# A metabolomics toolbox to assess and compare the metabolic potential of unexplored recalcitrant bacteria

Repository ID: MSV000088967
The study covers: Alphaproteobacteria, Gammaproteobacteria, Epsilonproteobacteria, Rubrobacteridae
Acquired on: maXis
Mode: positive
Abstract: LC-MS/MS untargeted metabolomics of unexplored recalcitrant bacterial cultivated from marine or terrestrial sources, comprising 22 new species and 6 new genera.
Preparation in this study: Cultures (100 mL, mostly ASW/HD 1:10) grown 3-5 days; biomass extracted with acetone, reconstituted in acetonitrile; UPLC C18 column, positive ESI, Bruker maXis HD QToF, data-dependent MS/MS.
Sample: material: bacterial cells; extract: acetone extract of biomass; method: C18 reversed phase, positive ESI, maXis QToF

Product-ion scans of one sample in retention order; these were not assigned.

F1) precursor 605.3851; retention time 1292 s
605.3843,999
574.3428,15
312.2961,8
311.2942,30

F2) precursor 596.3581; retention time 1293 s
596.3581,999
309.2778,16

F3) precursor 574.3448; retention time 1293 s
574.3450,999
574.0211,18
573.6866,19
573.3541,33

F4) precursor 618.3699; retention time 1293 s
618.3703,999
583.8731,31
583.3683,40
309.2782,27

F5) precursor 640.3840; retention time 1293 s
640.3834,999
606.8892,37
606.3872,105
605.8864,173
605.3842,302

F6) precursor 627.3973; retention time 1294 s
627.3972,999
596.3768,20
311.2923,22

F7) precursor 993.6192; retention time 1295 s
993.6213,999
991.6309,35

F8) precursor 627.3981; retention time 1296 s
627.3974,999
596.3812,14
311.2923,25

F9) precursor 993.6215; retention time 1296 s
993.6215,999

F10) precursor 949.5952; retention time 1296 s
949.5952,999
947.6310,28
947.5971,24

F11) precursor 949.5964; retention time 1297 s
949.5946,999
947.6366,35

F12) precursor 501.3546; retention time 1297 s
501.3538,999
226.9511,135
158.9636,52
90.9771,48

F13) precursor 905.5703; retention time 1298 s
905.5682,999

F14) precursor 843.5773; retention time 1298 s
843.5776,999
843.5169,50

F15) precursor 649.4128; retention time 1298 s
649.4124,999
647.4458,21
618.3939,28
219.0604,25

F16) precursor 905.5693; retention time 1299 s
905.5699,999
309.2797,25

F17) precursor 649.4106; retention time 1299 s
649.4118,999
618.3939,20
311.2949,28
219.0591,20

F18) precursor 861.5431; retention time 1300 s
861.5425,999
442.2992,103
441.2965,370

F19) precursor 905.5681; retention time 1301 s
905.5700,999
903.6117,54
226.9517,46

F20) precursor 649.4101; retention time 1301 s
649.4110,999
647.3994,35

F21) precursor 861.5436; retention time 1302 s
861.5430,999
860.0327,33
859.5381,30
442.3000,136
441.2958,437

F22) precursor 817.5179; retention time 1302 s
817.5172,999
815.5566,32
198.9733,48

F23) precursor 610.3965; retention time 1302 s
610.3954,999
227.1993,33

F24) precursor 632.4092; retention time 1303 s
632.4078,999
227.1993,38
226.9509,141
90.9763,39

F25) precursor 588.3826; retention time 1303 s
588.3823,999
227.1999,28

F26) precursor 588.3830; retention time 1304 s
588.3821,999
227.2002,33

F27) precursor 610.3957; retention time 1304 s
610.3948,999
227.2006,31

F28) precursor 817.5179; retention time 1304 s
817.5148,999
198.9738,36

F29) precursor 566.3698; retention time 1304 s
566.3689,999
227.2004,23
226.9514,58
90.9762,27

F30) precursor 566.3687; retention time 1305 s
566.3687,999
227.2007,19
226.9510,72
90.9762,32
